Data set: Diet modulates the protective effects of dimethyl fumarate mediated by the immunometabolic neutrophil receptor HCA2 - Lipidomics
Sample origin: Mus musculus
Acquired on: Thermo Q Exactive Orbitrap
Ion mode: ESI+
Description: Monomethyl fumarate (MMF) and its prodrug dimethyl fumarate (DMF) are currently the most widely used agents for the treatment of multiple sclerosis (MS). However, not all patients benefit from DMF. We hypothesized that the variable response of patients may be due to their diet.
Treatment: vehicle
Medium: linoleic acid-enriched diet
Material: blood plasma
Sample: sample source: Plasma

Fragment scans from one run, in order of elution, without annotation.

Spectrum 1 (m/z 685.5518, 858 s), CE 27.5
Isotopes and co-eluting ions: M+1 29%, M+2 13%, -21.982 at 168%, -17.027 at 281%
+++ > 30 %: [91.9520,272.9615,659.2856,498.5481]
++ 5–30 %: [152.1421,115.1496]

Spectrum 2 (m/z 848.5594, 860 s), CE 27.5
+++ > 30 %: [184.0741]
+ ≤ 5 %: [86.0967]

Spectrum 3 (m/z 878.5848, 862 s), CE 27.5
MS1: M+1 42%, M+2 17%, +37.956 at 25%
+++ > 30 %: [184.0740,146.9825]
++ 5–30 %: [627.5350,91.9514,86.0969,751.5191,810.5988,605.5497,680.1257,511.2221]

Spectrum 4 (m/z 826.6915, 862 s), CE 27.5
+++ > 30 %: [184.0741]
++ 5–30 %: [146.9824,185.0778,86.0966,164.0097]
+ ≤ 5 %: [643.5576,685.5600,91.9485,120.9669,621.5754]

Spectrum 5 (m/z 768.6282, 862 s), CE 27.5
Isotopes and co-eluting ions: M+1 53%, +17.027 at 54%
+++ > 30 %: [184.0739]
++ 5–30 %: [91.9493,91.9546,207.2649]
+ ≤ 5 %: [206.9543,78.9215,60.8870]

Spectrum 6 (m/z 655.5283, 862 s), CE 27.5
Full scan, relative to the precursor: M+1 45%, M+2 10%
+++ > 30 %: [655.5250,91.9491,419.0746,494.4259,294.2102,511.4865,122.9332,125.9498]
++ 5–30 %: [59.9422]

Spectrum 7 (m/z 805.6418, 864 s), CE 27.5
+++ > 30 %: [184.0741]
++ 5–30 %: [185.0777,186.0786,386.2795,385.2741,91.9537]
+ ≤ 5 %: [91.9476,421.3242,95.0859]

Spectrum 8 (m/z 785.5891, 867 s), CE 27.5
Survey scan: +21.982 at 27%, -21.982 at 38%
+++ > 30 %: [184.0741]
++ 5–30 %: [185.0777,91.9541]
+ ≤ 5 %: [91.9482,184.0493,763.8257,86.0967,657.6865,71.0861,360.0700]

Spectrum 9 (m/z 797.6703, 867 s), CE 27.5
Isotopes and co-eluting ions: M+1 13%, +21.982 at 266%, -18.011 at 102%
+++ > 30 %: [184.0736,91.9523,146.9825]
++ 5–30 %: [200.0518,150.0203,488.8213,630.1823,580.5381,456.2518]

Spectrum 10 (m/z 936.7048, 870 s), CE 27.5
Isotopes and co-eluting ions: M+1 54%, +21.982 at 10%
+++ > 30 %: [577.5203]
++ 5–30 %: [219.1749,142.0267,800.5541,91.9536,95.0855,91.9486,342.0386,544.6465,627.5330]

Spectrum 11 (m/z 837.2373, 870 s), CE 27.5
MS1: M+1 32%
+++ > 30 %: [184.0740,146.9823,91.9515]
++ 5–30 %: [86.0969,653.6146,251.8720]

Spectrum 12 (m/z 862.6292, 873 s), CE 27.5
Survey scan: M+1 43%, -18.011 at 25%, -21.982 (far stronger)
+++ > 30 %: [146.9818,679.5657,91.9538,86.0968]
++ 5–30 %: [91.9477,803.5461,657.5848,184.0745,566.3710,768.5052]

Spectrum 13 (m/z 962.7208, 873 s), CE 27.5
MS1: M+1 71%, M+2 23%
+++ > 30 %: [603.5380]
++ 5–30 %: [91.9506,219.1751,826.5732,265.2546,97.1013,339.6832,310.0275,135.0040,257.7208]

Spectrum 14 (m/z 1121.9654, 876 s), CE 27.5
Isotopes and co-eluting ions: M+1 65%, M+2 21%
+++ > 30 %: [591.4983,553.4596,91.9543,91.9483]

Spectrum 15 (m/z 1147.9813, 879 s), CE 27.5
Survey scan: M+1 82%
+++ > 30 %: [617.5137]
++ 5–30 %: [91.9505,553.4623,709.4102,120.1065,907.8786]

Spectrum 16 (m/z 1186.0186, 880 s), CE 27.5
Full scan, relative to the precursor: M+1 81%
+++ > 30 %: [617.5115,91.9528,591.4979,633.5015]
++ 5–30 %: [138.1561,495.2474,172.8512,257.7402,289.1066,339.0891]

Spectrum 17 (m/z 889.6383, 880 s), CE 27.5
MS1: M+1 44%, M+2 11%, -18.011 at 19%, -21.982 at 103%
+++ > 30 %: [638.5878,762.5782,91.9522]
++ 5–30 %: [86.0967,146.9824,821.6464,396.4850,172.1425,355.2191,358.9441]

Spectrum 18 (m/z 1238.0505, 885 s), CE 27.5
+++ > 30 %: [643.5318,617.5170,91.9500]
++ 5–30 %: [653.6060,499.7659,657.1866,383.1694,321.0003,101.9935]

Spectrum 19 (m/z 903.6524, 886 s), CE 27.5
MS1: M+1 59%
+++ > 30 %: [652.6027,776.5961]
++ 5–30 %: [86.0968,835.6699,146.9824,91.9527]

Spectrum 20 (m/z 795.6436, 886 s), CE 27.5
+++ > 30 %: [184.0740]
++ 5–30 %: [185.0777,91.9517]
+ ≤ 5 %: [612.5634]

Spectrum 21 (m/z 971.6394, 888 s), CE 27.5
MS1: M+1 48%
+++ > 30 %: [652.6027,776.5967]
++ 5–30 %: [86.0968,146.9821,835.6634,91.9494]

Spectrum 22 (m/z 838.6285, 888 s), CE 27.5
+++ > 30 %: [655.6152,146.9823,86.0968,779.6053,654.6090,184.0741]
++ 5–30 %: [653.6054,778.6000,87.1002,91.9500]

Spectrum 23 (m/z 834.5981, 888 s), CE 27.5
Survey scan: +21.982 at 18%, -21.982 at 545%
+++ > 30 %: [184.0741,146.9820,86.0968]
++ 5–30 %: [651.5283,91.9509,652.6009,729.2071,497.4617,429.4197,60.9005]

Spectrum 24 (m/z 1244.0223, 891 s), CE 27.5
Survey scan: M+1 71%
+++ > 30 %: [633.5091,653.6049,652.6013]
++ 5–30 %: [777.5981,654.6105,776.5978,433.3296,411.3486,91.9516,778.6013]

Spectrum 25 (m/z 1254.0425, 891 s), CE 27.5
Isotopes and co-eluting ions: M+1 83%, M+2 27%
+++ > 30 %: [633.5090,643.5293,91.9544,91.9478]
++ 5–30 %: [689.7441,637.5764,401.1681,462.3665,136.8333,394.8261]

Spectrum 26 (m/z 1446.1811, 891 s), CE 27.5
+++ > 30 %: [652.6026,776.5950]
++ 5–30 %: [835.6694,146.9824]

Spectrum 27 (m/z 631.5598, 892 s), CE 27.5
+++ > 30 %: [91.9488,414.3570,57.0704,413.3561,442.3904,91.9551,412.3508,385.3253,386.3299,71.0856]

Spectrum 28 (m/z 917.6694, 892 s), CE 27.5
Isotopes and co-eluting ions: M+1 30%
+++ > 30 %: [184.0741,652.6029,776.5952]
++ 5–30 %: [91.9514,86.0967,146.9823,185.0771,650.6471]

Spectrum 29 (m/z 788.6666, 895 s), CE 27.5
+++ > 30 %: [184.0741]
+ ≤ 5 %: [86.0967]

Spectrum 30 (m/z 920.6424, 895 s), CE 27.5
+++ > 30 %: [652.6035,776.5911,91.9513]
++ 5–30 %: [86.0967,177.9439,147.1528,72.0130]

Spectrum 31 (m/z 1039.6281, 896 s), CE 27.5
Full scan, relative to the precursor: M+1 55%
+++ > 30 %: [652.6036,91.9514,776.5909]
++ 5–30 %: [86.0967,835.6685,98.9845,1029.4834,146.9827,355.2272,610.5443]

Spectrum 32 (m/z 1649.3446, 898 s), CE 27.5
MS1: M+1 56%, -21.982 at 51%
+++ > 30 %: [652.6025,776.5954,653.6061,777.5980]
++ 5–30 %: [835.6688,836.6723,146.9823]
+ ≤ 5 %: [198.0900]

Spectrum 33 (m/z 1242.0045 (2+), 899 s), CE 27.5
+++ > 30 %: [776.5961,652.6027,835.6699,777.5981,653.6068]
++ 5–30 %: [836.6727]

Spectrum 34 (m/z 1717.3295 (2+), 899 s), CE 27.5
+++ > 30 %: [776.5948,835.6682,652.6014,836.6722,777.6021]
++ 5–30 %: [653.6062,1901.1102]
+ ≤ 5 %: [458.5224,255.7129,299.1588]

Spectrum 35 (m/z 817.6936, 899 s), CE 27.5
+++ > 30 %: [184.0740]
++ 5–30 %: [185.0775]
+ ≤ 5 %: [86.0967]

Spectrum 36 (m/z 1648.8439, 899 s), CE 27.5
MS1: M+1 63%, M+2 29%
+++ > 30 %: [652.6024,776.5956]
++ 5–30 %: [835.6691,653.6067,777.5981,146.9822]
+ ≤ 5 %: [836.6701]

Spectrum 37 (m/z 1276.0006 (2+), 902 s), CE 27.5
+++ > 30 %: [776.5955,652.6035,835.6719]
++ 5–30 %: [777.5960,653.6070,836.6765,659.5281,629.6108]
+ ≤ 5 %: [210.4584,492.8196]

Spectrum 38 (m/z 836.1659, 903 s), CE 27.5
+++ > 30 %: [652.6028,86.0967,146.9824]
++ 5–30 %: [776.5956,653.6061,91.9537,777.5948]
+ ≤ 5 %: [612.6129,91.9475]

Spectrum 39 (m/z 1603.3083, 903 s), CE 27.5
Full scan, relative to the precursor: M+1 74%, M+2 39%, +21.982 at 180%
+++ > 30 %: [184.0740]
++ 5–30 %: [1188.4149]
+ ≤ 5 %: [652.6043,305.3502]

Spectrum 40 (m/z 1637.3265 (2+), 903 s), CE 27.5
+++ > 30 %: [652.5981,776.6000,835.6755,836.6713,777.5981,653.6089]
++ 5–30 %: [1804.0702,750.5825,1143.6282,362.2490]

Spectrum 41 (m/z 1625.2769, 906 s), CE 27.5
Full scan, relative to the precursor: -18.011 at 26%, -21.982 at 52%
+++ > 30 %: [626.5858,750.5831,652.6021,776.6002,146.9822,809.6537,835.6699,653.6064]
++ 5–30 %: [627.5928,654.6098]

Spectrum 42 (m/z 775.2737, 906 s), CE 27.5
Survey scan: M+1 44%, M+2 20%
+++ > 30 %: [184.0740]
++ 5–30 %: [239.0958,185.0774,167.0557,225.0440,240.0972]
+ ≤ 5 %: [91.9528,86.0967,226.0448,241.0933]

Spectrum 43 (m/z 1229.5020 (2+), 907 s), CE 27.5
+++ > 30 %: [652.6020,776.5955,626.5861,750.5847,835.6718]
++ 5–30 %: [777.6071,653.6108,809.6579,836.6786,1913.9458]

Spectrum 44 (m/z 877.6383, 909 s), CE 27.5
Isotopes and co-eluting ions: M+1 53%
+++ > 30 %: [626.5873,750.5807]
++ 5–30 %: [86.0967,146.9823,184.0741,809.6528,91.9513]
+ ≤ 5 %: [185.0782]

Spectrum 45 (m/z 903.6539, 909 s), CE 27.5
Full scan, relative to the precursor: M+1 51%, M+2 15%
+++ > 30 %: [652.6025,776.5957]
++ 5–30 %: [86.0967,835.6706,146.9823,91.9530,184.0743]

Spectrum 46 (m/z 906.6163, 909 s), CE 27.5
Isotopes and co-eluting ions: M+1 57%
+++ > 30 %: [146.9823,655.5641,779.5590,86.0966]
++ 5–30 %: [838.6309,633.5857,91.9508]
+ ≤ 5 %: [146.1098]

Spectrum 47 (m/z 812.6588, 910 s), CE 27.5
+++ > 30 %: [146.9823,184.0741,86.0968]
++ 5–30 %: [629.5424,607.5688,753.5438,91.9509]
+ ≤ 5 %: [469.2726,57.0704,71.0858]

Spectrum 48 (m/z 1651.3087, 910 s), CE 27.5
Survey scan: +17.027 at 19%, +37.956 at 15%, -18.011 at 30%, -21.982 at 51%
+++ > 30 %: [652.6032,776.5993,653.6097,626.5867,777.6110,751.5844,835.6693,750.5913]
++ 5–30 %: [146.9822,366.8623]

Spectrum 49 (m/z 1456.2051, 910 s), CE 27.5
+++ > 30 %: [652.6027,626.5869,750.5828,776.6016,835.6659,809.6447]
++ 5–30 %: [184.0744,146.9826,734.6882,267.7744]

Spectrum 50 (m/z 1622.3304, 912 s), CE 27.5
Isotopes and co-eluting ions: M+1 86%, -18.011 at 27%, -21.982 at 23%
+++ > 30 %: [626.5936,627.5869,776.5968,652.6035,751.5894,750.5784,653.6074,146.9817,809.6536,835.6733]

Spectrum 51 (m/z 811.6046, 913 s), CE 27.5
+++ > 30 %: [628.5950,184.0739,264.2692,752.5878,146.9823,86.0967,265.2725]
++ 5–30 %: [627.5900,626.5854,87.1000]

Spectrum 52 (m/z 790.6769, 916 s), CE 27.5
+++ > 30 %: [184.0740]
+ ≤ 5 %: [185.0774,86.0967]

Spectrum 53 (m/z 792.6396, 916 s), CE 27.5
+++ > 30 %: [264.2695]
++ 5–30 %: [252.2693,282.2798,184.0739]

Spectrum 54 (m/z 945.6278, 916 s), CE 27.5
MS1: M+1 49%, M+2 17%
+++ > 30 %: [626.5864,750.5817,91.9528]
++ 5–30 %: [86.0968,833.6608,809.6477,146.9820,354.9473,161.9347,105.0166]

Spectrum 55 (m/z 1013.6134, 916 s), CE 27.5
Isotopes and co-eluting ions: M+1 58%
+++ > 30 %: [750.5773,626.5828,654.5551,91.9499]
++ 5–30 %: [809.6500,86.0970,743.3339,653.5494,778.9043,506.4407]

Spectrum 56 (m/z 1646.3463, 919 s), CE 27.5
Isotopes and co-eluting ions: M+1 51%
+++ > 30 %: [652.6027,776.5979,834.6732,653.6040,777.5934,835.6733,833.6673,836.6808]
++ 5–30 %: [832.6730,716.9247]

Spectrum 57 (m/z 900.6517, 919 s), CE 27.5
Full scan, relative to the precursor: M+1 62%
+++ > 30 %: [832.6667,91.9521]
++ 5–30 %: [184.0749,71.8930,295.9948]

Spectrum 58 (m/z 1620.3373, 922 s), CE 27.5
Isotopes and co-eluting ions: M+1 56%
+++ > 30 %: [626.5856,750.5784,627.5913,264.2695,751.5790]
++ 5–30 %: [809.6628,1101.3704,1257.4740,1132.7278,637.5322]

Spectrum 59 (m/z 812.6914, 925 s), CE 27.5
+++ > 30 %: [184.0741]
++ 5–30 %: [146.9823,86.0967,265.2736,264.2693,629.5475]
+ ≤ 5 %: [607.5643]

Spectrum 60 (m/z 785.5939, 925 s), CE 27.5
+++ > 30 %: [184.0741,264.2695]
++ 5–30 %: [265.2730,91.9502,185.0781,252.2685,749.4067]
+ ≤ 5 %: [91.9551,90.9495]

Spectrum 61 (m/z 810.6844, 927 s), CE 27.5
+++ > 30 %: [184.0741,264.2696,627.5946,146.9823]
++ 5–30 %: [86.0968,751.5831,626.5859,282.2799]
+ ≤ 5 %: [252.2694,605.5446]

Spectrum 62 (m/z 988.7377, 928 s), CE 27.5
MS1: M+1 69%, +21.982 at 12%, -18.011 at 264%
+++ > 30 %: [629.5518,91.9528]
++ 5–30 %: [341.3034,509.5284,219.1760,153.0668,100.8549]

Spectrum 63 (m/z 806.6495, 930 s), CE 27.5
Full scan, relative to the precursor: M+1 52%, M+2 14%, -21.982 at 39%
+++ > 30 %: [806.6509]
+ ≤ 5 %: [184.0746,387.2923,91.9499,420.3248,91.9554,81.0703,626.5859]

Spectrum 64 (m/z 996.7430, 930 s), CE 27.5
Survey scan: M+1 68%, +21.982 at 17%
+++ > 30 %: [91.9489,219.1748,85.1014,91.9543,71.0858,637.5515,149.1077,464.9709,136.8293,116.9925]

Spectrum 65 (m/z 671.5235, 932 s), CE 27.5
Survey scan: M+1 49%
+++ > 30 %: [671.5248,91.9533]
++ 5–30 %: [529.3867,475.4242,423.5066,54.9517,234.9096,323.0166,289.9962]

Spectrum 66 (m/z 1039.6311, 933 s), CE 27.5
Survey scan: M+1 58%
+++ > 30 %: [652.6038,776.5979,91.9513,835.6600]
++ 5–30 %: [86.0966,247.8170,242.8368,402.4854,447.0090,192.7962]

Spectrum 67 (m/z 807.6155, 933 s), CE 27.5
+++ > 30 %: [184.0748,388.2950,91.9488,91.9543]
++ 5–30 %: [420.3251,387.2899]

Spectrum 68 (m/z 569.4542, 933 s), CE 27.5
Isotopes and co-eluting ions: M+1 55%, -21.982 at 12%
+++ > 30 %: [569.4557]
++ 5–30 %: [513.3912,91.9531,261.2343,92.1292]

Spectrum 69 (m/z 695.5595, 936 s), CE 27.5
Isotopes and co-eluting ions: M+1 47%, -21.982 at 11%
+++ > 30 %: [695.5599]
++ 5–30 %: [91.9517]
+ ≤ 5 %: [210.8358,129.0592]

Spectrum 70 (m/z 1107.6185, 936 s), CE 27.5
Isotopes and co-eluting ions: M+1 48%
+++ > 30 %: [776.5977,652.6015,835.6602,91.9506]
++ 5–30 %: [177.0674,86.0970,924.7460,146.9832,342.3571,132.1761]

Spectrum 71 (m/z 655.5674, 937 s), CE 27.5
+++ > 30 %: [91.9512,637.6315,60.0448,655.5666,97.1016,67.0546,69.0703,95.0862,301.2988,123.1174]

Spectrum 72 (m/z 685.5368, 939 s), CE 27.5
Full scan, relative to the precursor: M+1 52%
+++ > 30 %: [685.5333,91.9539,91.9481,198.7774,459.1972,462.4168,554.0759,113.9524,100.1069,164.1644]

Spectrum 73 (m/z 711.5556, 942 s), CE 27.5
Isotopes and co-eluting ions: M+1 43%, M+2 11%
+++ > 30 %: [711.5555,91.9524,517.4258]
++ 5–30 %: [95.0856,168.0630]

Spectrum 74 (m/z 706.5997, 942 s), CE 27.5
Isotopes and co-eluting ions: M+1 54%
+++ > 30 %: [91.9484,184.0741,411.3496,71.0861,91.9544,95.0859,489.3906,373.9673,162.8556,102.9656]

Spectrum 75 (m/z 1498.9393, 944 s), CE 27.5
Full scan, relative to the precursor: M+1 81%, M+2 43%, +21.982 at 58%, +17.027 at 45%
+++ > 30 %: [204.0877,264.2691,186.0765]
++ 5–30 %: [138.0554,126.0555,144.0656,708.5485,545.9499,1177.7509,779.1050]

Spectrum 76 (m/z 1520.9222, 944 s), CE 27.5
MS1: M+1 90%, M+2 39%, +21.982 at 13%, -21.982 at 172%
+++ > 30 %: [1213.8331]
++ 5–30 %: [203.0467,873.3551,302.7360,260.8682,202.4574,174.9940]

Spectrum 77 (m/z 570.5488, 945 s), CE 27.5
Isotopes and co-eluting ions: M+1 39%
+++ > 30 %: [570.5474,95.0860,81.0702,57.0703,71.0858,67.0547,121.1018,109.1018,91.9512,85.1018]

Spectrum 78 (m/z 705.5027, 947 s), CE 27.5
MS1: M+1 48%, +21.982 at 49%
+++ > 30 %: [579.3571,91.9492,453.2198,91.9552,705.5015,512.3694,327.0786,281.3282,379.0330,215.8323]

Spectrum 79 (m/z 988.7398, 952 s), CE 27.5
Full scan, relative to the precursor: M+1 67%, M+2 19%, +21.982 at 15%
+++ > 30 %: [629.5555,341.3069,91.9538,852.5779,219.1754]
++ 5–30 %: [983.6491]

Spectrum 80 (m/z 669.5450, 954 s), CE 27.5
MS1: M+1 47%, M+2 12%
+++ > 30 %: [669.5458]
++ 5–30 %: [91.9498,60.0448,65.0520]

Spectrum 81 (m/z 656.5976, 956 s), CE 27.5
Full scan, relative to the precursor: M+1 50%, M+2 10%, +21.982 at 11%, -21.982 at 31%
+++ > 30 %: [656.5983]
++ 5–30 %: [91.9528,72.9546]
+ ≤ 5 %: [247.2701,234.9550,131.0716,310.3236,262.1492,386.7651]

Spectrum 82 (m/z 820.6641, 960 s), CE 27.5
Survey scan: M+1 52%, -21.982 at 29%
+++ > 30 %: [820.6665]
++ 5–30 %: [91.9499,184.0747]
+ ≤ 5 %: [107.9227,256.9068,59.0915]

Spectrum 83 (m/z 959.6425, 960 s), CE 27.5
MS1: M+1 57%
+++ > 30 %: [640.6038,764.5970]
++ 5–30 %: [86.0965,823.6746,146.9824,91.9494,640.5076]
+ ≤ 5 %: [764.4720,769.0939,161.8806]

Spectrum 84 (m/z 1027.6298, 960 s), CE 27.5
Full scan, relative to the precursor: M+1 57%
+++ > 30 %: [640.6034,764.5937,823.6693]
++ 5–30 %: [91.9488,86.0968,91.9550,146.9825,968.2009,690.2830,448.6842]

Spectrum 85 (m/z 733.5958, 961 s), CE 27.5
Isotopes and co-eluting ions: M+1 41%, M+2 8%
+++ > 30 %: [184.0744,733.5981,91.9501,533.4202]
++ 5–30 %: [267.1942,489.3927,446.4434,505.3876,337.1620,725.2751]

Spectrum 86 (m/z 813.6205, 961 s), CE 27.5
+++ > 30 %: [184.0740]
+ ≤ 5 %: [86.0968]

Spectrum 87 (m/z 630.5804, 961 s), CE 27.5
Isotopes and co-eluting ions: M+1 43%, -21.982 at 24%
+++ > 30 %: [630.5805]
++ 5–30 %: [91.9486,262.2537,318.3900,294.2786,183.0031,118.1029]
+ ≤ 5 %: [120.8765,70.0641]

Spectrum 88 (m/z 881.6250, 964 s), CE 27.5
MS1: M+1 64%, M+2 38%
+++ > 30 %: [640.6031,764.5953,91.9515]
++ 5–30 %: [823.6614,184.0738,86.0967,146.9830,381.1537,760.4358,595.9209]

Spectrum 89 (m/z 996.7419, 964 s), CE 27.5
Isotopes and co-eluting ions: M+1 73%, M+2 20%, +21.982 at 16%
+++ > 30 %: [387.2909,91.9506]
++ 5–30 %: [184.0744,219.1748,666.5878,317.8712,433.2827,392.2940,425.9037,666.4221]

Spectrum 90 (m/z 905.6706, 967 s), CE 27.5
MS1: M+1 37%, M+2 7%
+++ > 30 %: [640.5989,764.6022,91.9536,184.0743,86.0967]
++ 5–30 %: [823.6629,146.9820,778.5951,329.9513,636.4316]

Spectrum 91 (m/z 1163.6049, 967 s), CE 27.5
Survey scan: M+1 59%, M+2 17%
+++ > 30 %: [640.6032,91.9523,764.5986,823.6638]
++ 5–30 %: [86.0968,313.0550,502.7654,129.0831]

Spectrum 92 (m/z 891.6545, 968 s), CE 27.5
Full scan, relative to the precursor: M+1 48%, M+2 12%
+++ > 30 %: [640.6029,764.5963]
++ 5–30 %: [86.0967,823.6672,146.9823]

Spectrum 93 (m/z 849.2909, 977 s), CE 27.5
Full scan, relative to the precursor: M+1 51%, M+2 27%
+++ > 30 %: [91.9537,239.0965,225.0431,240.0981,241.0915,553.6667,227.0420,824.4951,387.2538,666.6191]

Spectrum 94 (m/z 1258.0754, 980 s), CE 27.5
+++ > 30 %: [661.5414]
++ 5–30 %: [619.5291,439.3793,461.3603,91.9495,213.0193,150.8576,845.0276,180.1790,91.9542]

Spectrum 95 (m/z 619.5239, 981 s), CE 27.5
+++ > 30 %: [264.2696,265.2727]
++ 5–30 %: [282.2804,252.2689,283.2840,253.2725,619.5256,250.2542,91.9496]
+ ≤ 5 %: [251.2564]

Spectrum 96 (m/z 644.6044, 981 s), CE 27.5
+++ > 30 %: [57.0704,71.0860,91.9541,91.9481,85.1016,109.9422,538.8137,546.0812,200.1284]

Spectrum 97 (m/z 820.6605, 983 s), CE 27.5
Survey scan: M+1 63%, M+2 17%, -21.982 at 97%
+++ > 30 %: [820.6664]
++ 5–30 %: [91.9523]
+ ≤ 5 %: [184.0737,798.7267,271.7023,86.9256,214.7866]

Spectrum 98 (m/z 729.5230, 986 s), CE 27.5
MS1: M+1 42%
+++ > 30 %: [661.5405,439.3800,461.3611]
++ 5–30 %: [90.9771,411.3477,91.9484,91.9544]
+ ≤ 5 %: [95.0860,183.1756,361.1554]

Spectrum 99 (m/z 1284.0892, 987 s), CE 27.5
+++ > 30 %: [661.5408,645.5458]
++ 5–30 %: [461.3602,439.3783,91.9537,91.9475,183.1770,891.6928,688.0651]
+ ≤ 5 %: [388.4659]

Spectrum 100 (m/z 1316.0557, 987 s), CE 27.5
+++ > 30 %: [91.9486,91.9546,676.6171,405.1425,922.9293,411.0414,91.9241]

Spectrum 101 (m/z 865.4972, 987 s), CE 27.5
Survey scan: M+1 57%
+++ > 30 %: [90.9770,158.9645,91.9511]
++ 5–30 %: [799.6131,226.9524,228.9378,105.9954,236.8038,64.9258]

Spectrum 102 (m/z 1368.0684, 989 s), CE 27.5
+++ > 30 %: [661.5399,662.5446]
++ 5–30 %: [280.7355,247.7675,230.7817,243.1619,139.0085]

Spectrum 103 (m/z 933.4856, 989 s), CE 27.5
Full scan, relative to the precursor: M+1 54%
+++ > 30 %: [226.9531,158.9648,90.9772,91.9504]
++ 5–30 %: [538.8602,425.0709,145.1700]

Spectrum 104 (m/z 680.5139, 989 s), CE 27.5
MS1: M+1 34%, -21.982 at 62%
+++ > 30 %: [91.9506,60.0451,264.2695,91.9558]
++ 5–30 %: [410.6611,454.2961,510.7302,215.9915,54.8940]

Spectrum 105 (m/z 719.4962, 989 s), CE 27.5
+++ > 30 %: [80.9481]
++ 5–30 %: [91.9483,661.5394,91.9548,474.3279,524.4186,114.1375,89.9838,118.1462,128.9756]

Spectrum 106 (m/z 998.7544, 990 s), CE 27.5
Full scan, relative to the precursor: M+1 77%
+++ > 30 %: [91.9536,389.3053,998.7428]
++ 5–30 %: [91.9474,150.1395,427.8978,772.8651]

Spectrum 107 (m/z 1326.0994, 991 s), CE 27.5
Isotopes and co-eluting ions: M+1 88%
+++ > 30 %: [687.5556,661.5404]
++ 5–30 %: [461.3615,487.3776,439.3795,465.3947,515.4089]
+ ≤ 5 %: [433.3314,411.3471,493.4291]

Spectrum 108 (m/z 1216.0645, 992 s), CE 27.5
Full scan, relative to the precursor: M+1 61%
+++ > 30 %: [661.5408,577.5193]
++ 5–30 %: [91.9521,439.3819,461.3617,518.2892,992.8143,1102.4088,284.1967,657.5411]

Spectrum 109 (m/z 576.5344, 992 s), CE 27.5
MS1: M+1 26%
+++ > 30 %: [91.9494,482.1420,515.2132,255.7470,112.9943]
++ 5–30 %: [60.9645,63.0552,63.9387]

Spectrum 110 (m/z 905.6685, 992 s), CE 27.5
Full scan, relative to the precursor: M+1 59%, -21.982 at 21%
+++ > 30 %: [654.6181,778.6068,184.0745,91.9495]
++ 5–30 %: [837.6785,146.9824,86.0967,167.9003,96.0278,94.9199]

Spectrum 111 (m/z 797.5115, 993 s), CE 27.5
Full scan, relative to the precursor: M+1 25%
+++ > 30 %: [184.0744,154.1325,91.9521,439.2571,706.7225]

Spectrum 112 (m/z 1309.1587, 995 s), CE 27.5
+++ > 30 %: [670.6131]
++ 5–30 %: [661.5398]

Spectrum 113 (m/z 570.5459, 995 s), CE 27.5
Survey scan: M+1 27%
+++ > 30 %: [57.0703,91.9500,570.5491,71.0859,535.1125,405.3218,479.7726,103.9036,524.7394,95.0860]

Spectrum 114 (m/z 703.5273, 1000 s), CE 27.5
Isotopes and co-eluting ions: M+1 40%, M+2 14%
+++ > 30 %: [662.5439,184.0744,91.9502,53.0222]

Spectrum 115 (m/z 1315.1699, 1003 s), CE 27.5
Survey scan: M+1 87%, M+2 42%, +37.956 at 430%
+++ > 30 %: [676.6245,91.9518]
++ 5–30 %: [541.0384,661.5338,264.2728,1196.4530,272.3071,118.9868,532.1504]

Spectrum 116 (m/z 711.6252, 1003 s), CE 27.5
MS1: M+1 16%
+++ > 30 %: [91.9538,413.3515,522.4479,307.8770,456.4529,71.0860,63.0105,95.9779,85.1017,140.1284]

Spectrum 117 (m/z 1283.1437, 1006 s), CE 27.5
+++ > 30 %: [644.5970]
++ 5–30 %: [661.5342,91.9541,91.9482,1277.9569,654.6214,688.9713]
+ ≤ 5 %: [377.0946,420.6602,280.0516]

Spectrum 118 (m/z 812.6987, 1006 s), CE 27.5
+++ > 30 %: [184.0739]
++ 5–30 %: [264.2694,91.9509]
+ ≤ 5 %: [86.0968,57.0703,71.0857,146.9826]
